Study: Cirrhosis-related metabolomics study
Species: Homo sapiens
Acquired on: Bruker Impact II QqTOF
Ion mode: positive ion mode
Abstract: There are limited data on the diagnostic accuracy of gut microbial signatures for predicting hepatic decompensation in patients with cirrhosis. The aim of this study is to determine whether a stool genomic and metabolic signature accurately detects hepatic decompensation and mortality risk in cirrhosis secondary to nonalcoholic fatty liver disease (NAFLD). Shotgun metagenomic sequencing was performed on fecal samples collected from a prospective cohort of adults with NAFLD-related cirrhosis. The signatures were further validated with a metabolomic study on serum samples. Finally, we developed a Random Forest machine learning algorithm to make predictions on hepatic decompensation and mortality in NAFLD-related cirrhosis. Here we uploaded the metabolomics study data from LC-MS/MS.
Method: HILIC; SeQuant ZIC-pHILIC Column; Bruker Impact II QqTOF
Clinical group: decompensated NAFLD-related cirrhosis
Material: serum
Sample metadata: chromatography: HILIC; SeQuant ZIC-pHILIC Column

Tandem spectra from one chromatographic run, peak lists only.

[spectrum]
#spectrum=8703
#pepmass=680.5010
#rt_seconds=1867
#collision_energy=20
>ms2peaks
663.465 [100]
664.464 [43]
607.406 [19]

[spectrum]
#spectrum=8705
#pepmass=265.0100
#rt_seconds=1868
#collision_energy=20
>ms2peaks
250.994 [100]
223.982 [65]
241.993 [52]
251.989 [26]
196.972 [17]

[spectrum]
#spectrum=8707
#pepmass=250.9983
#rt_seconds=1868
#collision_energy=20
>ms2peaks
223.983 [100]
241.995 [78]
196.972 [56]

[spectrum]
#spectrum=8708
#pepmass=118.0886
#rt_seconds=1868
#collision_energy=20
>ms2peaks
72.085 [100]

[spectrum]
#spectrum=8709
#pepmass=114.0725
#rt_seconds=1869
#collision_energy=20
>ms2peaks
114.071 [100]
70.068 [80]

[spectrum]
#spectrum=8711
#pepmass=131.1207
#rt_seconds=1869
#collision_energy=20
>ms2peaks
86.100 [100]
131.123 [24]

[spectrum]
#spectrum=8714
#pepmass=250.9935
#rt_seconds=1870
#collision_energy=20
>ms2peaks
241.994 [100]
223.984 [92]
196.972 [48]
250.995 [44]

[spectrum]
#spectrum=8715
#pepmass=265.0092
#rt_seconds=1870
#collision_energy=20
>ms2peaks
250.994 [100]
241.994 [54]
223.983 [49]
196.971 [23]
98.988 [17]
251.987 [17]

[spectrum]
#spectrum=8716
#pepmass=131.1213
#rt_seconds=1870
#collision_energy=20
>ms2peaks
86.100 [100]

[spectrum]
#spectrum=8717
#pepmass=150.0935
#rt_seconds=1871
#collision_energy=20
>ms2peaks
150.096 [100]

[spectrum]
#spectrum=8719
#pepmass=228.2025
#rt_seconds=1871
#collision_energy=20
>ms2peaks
95.089 [100]
81.073 [65]
109.105 [61]

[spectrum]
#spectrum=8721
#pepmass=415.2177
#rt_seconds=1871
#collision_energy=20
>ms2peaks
119.090 [100]

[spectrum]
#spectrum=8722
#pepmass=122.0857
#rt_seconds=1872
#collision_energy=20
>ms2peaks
122.100 [100]

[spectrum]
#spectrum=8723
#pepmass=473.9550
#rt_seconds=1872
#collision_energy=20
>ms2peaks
464.958 [100]

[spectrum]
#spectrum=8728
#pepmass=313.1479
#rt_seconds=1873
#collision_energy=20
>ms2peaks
91.058 [100]
149.028 [51]
311.207 [39]

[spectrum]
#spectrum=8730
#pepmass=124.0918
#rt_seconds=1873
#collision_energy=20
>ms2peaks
122.101 [100]

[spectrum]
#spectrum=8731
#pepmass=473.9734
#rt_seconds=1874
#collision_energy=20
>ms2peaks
464.967 [100]

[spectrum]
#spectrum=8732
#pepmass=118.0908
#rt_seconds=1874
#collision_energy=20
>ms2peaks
72.084 [100]

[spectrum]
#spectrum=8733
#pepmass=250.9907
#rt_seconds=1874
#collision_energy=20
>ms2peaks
223.983 [100]
241.992 [100]
196.972 [67]
250.995 [57]

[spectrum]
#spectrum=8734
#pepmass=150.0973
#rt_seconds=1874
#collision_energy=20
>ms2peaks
150.097 [100]

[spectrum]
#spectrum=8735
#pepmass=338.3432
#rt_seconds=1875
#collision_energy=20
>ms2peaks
90.058 [100]

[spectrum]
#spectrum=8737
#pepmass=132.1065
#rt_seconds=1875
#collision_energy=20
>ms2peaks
86.100 [100]

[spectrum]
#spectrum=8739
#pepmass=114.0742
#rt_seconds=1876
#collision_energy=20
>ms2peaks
114.071 [100]
70.068 [68]

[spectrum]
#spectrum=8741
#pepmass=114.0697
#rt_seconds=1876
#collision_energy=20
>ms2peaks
114.070 [100]

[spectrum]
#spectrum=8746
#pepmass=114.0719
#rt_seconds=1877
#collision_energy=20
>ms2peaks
114.071 [100]
70.068 [63]

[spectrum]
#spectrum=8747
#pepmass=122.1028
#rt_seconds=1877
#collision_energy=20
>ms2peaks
122.101 [100]

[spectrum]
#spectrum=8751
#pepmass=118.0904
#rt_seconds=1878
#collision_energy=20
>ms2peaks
72.084 [100]

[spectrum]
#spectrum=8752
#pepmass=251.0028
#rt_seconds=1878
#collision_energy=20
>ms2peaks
223.982 [100]
241.994 [91]
196.970 [76]

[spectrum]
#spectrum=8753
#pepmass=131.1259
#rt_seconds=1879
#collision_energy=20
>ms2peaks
86.100 [100]

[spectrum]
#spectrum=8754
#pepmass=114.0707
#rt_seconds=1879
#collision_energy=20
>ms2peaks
70.069 [100]
114.070 [78]

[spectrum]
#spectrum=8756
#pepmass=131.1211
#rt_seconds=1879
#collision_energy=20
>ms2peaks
86.100 [100]
131.121 [29]

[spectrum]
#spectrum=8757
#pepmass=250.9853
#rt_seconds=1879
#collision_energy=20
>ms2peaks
223.983 [100]
241.994 [96]
196.971 [69]

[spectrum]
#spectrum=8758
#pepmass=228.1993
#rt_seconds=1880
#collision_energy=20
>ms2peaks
95.089 [100]
81.074 [64]
109.106 [53]

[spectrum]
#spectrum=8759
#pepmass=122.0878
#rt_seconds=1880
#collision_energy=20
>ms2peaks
122.102 [100]

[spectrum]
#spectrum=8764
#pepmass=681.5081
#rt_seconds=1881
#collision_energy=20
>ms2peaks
663.463 [100]
664.468 [53]
607.404 [20]
608.406 [13]

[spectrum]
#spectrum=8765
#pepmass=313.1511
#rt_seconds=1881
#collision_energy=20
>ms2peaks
91.058 [100]
149.027 [35]

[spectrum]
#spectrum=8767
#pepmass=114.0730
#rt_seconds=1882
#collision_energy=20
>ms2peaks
70.068 [100]
114.071 [91]

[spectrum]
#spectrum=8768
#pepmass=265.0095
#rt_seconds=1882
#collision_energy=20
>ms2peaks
250.994 [100]
223.983 [72]
241.993 [63]
251.987 [36]

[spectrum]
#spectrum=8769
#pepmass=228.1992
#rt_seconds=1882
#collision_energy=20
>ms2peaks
95.090 [100]
109.105 [89]
83.090 [57]
67.058 [55]

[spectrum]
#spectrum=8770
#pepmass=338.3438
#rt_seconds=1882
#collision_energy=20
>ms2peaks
338.349 [100]

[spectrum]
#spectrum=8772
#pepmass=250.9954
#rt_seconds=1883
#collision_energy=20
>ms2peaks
223.982 [100]
241.994 [62]
196.971 [46]
250.994 [38]

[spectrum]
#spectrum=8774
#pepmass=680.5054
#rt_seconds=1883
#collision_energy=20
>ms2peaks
663.466 [100]
664.467 [50]
607.399 [25]
665.469 [13]

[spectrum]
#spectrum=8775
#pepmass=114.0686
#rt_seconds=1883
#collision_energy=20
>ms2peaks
114.070 [100]
70.068 [80]

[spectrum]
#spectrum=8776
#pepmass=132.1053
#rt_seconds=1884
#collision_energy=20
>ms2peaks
86.100 [100]
89.074 [36]

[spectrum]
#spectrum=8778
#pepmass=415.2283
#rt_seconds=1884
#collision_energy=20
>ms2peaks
119.090 [100]

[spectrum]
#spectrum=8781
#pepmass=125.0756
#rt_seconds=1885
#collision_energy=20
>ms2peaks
125.074 [100]

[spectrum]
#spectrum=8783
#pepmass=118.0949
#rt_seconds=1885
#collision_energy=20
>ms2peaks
72.084 [100]

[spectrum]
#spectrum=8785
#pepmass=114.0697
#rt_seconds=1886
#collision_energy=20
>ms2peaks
70.068 [100]
114.070 [94]

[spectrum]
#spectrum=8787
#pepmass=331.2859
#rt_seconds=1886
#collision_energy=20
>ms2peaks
91.059 [100]
149.028 [38]

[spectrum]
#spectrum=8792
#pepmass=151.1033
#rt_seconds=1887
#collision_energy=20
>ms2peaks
108.085 [100]

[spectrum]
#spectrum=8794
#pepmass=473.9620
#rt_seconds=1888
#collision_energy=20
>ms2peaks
473.967 [100]
464.970 [64]

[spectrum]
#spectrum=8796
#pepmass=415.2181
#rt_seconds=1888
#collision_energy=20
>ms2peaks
119.090 [100]

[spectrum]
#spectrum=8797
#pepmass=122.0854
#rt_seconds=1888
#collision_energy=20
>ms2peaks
122.101 [100]

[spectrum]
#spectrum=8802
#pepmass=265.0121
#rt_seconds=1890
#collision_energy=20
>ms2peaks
250.994 [100]
241.994 [60]
223.983 [56]
251.989 [30]
98.987 [24]

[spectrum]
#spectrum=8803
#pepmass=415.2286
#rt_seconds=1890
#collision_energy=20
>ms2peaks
119.090 [100]

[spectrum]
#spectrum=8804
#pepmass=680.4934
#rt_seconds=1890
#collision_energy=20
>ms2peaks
663.464 [100]
664.470 [47]
607.398 [14]
665.468 [14]
608.408 [11]

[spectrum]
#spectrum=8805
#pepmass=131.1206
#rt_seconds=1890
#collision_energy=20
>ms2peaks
86.100 [100]

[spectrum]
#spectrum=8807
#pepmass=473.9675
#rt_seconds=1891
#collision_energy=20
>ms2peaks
473.968 [100]
464.965 [63]

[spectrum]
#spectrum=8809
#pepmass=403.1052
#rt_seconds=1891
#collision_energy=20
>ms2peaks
403.101 [100]
385.093 [54]

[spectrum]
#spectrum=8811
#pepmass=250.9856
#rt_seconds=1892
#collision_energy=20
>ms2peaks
223.983 [100]
241.993 [86]
196.972 [51]

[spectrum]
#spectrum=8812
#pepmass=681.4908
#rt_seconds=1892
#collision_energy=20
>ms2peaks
663.464 [100]
664.467 [58]
607.401 [25]
665.467 [12]

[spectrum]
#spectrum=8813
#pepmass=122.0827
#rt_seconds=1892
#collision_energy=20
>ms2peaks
122.100 [100]

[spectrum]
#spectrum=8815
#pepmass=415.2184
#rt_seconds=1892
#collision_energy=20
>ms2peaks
119.090 [100]

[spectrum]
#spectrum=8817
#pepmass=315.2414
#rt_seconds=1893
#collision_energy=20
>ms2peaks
91.058 [100]
315.239 [44]
149.028 [26]

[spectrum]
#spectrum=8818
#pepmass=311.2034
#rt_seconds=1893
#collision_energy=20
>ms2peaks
91.058 [100]
311.208 [49]

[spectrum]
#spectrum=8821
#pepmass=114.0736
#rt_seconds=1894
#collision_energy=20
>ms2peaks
114.070 [100]
70.068 [61]

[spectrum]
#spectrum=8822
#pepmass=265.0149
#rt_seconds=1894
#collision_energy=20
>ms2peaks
250.994 [100]
223.983 [53]
241.992 [46]
251.992 [22]
196.972 [17]

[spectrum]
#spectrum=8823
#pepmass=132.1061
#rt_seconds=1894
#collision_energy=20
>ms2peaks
86.100 [100]

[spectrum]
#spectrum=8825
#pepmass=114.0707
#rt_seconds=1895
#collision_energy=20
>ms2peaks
70.069 [100]
114.070 [96]

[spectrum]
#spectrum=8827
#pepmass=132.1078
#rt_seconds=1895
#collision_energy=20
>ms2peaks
86.100 [100]

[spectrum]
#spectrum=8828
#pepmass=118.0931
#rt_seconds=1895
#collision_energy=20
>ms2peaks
72.084 [100]

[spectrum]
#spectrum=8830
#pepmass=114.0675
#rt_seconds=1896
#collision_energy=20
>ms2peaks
114.071 [100]
70.068 [75]

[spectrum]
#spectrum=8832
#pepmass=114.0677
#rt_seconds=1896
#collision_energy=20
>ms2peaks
70.068 [100]
114.070 [63]

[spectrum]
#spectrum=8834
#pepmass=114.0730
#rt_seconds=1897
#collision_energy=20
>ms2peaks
114.071 [100]
70.069 [73]

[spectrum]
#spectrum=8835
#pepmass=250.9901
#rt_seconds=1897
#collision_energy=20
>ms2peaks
223.981 [100]
241.994 [83]
196.971 [75]
250.993 [51]

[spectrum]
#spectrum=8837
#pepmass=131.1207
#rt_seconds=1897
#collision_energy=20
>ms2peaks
86.100 [100]

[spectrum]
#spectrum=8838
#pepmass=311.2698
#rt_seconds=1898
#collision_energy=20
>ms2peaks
91.058 [100]
149.027 [49]

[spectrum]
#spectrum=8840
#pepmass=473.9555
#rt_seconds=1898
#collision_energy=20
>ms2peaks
464.967 [100]

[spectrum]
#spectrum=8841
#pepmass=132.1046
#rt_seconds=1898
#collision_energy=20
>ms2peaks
86.100 [100]

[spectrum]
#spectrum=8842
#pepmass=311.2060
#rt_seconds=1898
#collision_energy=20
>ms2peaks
91.058 [100]
311.207 [26]

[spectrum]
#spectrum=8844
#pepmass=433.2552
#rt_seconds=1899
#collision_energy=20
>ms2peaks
119.090 [100]
415.219 [36]
135.085 [30]
416.222 [15]
120.093 [10]

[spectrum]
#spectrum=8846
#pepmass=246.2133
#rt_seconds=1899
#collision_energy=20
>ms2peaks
246.211 [100]

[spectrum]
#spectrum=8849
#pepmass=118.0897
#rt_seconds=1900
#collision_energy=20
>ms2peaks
72.083 [100]

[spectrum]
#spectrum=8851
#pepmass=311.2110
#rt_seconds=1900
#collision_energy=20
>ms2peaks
91.058 [100]
149.027 [39]

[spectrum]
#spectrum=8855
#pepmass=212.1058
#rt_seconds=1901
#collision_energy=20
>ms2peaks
212.102 [100]

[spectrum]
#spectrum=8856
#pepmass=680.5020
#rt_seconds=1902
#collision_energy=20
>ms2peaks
663.463 [100]
664.468 [59]
607.401 [17]
665.476 [13]

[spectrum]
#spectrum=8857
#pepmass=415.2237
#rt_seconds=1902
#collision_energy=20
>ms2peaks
119.090 [100]

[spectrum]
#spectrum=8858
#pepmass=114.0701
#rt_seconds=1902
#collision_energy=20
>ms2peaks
114.070 [100]
70.068 [51]

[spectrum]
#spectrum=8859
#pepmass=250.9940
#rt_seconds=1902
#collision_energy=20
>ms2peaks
223.983 [100]
241.993 [69]
250.994 [46]
196.970 [36]

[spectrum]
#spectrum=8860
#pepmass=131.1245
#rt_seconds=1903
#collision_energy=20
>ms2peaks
86.100 [100]
89.074 [31]
131.121 [27]

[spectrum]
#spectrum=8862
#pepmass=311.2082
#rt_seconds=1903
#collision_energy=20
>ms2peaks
91.058 [100]
311.206 [65]

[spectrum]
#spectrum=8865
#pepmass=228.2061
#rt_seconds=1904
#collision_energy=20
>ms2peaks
95.089 [100]
109.105 [74]
83.089 [70]
81.073 [57]
69.073 [52]

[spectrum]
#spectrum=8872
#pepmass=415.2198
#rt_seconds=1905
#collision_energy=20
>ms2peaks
119.090 [100]

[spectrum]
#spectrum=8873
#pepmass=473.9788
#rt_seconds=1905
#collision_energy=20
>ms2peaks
464.963 [100]

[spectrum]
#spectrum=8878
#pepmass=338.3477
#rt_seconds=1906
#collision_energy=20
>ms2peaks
338.351 [100]

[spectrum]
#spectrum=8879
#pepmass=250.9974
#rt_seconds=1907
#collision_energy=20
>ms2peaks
223.982 [100]
241.994 [91]
196.971 [57]
250.994 [53]

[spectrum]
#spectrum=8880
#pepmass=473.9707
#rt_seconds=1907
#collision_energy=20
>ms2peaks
473.964 [100]
464.965 [99]

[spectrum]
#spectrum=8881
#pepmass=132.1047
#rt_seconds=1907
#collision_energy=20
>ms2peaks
86.100 [100]

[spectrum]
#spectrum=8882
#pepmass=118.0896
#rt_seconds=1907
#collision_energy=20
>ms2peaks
72.084 [100]

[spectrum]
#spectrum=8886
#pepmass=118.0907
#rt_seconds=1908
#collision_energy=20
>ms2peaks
72.084 [100]

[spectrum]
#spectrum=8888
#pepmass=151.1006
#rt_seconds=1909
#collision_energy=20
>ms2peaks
150.096 [100]

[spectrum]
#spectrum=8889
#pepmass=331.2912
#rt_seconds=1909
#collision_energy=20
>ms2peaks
91.057 [100]

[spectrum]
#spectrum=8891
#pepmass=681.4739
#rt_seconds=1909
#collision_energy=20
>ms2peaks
663.466 [100]
664.466 [58]
607.400 [24]
665.472 [14]
608.406 [13]

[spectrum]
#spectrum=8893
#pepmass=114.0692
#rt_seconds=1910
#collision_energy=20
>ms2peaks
114.069 [100]
70.069 [88]

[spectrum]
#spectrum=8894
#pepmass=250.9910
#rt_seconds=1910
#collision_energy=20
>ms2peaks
241.994 [100]
223.983 [79]
196.971 [68]
250.994 [53]

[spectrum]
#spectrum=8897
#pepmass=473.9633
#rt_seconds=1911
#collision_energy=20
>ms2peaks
473.966 [100]
464.974 [50]

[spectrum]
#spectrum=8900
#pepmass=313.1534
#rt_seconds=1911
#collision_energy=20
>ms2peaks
91.058 [100]
311.208 [32]
149.028 [32]

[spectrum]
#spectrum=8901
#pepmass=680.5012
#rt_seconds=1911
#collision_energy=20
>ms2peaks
663.464 [100]
664.467 [51]
607.398 [14]
665.475 [13]

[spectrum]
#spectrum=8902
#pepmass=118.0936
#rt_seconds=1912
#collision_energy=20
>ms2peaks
72.084 [100]

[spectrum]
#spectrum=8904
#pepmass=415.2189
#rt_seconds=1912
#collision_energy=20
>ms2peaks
119.090 [100]

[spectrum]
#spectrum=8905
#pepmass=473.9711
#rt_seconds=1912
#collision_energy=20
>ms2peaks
473.968 [100]
464.971 [91]

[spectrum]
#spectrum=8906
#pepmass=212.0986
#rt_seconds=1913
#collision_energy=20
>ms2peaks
212.098 [100]

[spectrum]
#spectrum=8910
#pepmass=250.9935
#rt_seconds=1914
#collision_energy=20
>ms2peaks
223.982 [100]
241.994 [78]
196.970 [59]
250.995 [54]

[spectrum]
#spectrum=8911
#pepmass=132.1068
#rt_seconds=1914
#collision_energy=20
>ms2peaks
86.100 [100]

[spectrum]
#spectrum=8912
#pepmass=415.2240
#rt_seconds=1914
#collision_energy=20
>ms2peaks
119.090 [100]

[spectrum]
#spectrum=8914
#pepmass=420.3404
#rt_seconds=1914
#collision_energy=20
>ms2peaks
171.143 [100]

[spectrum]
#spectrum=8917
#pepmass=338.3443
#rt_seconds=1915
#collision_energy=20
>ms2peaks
338.349 [100]
90.059 [63]

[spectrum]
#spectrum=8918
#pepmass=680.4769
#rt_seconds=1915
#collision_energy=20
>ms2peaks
663.462 [100]
664.466 [68]
607.401 [20]
665.467 [11]
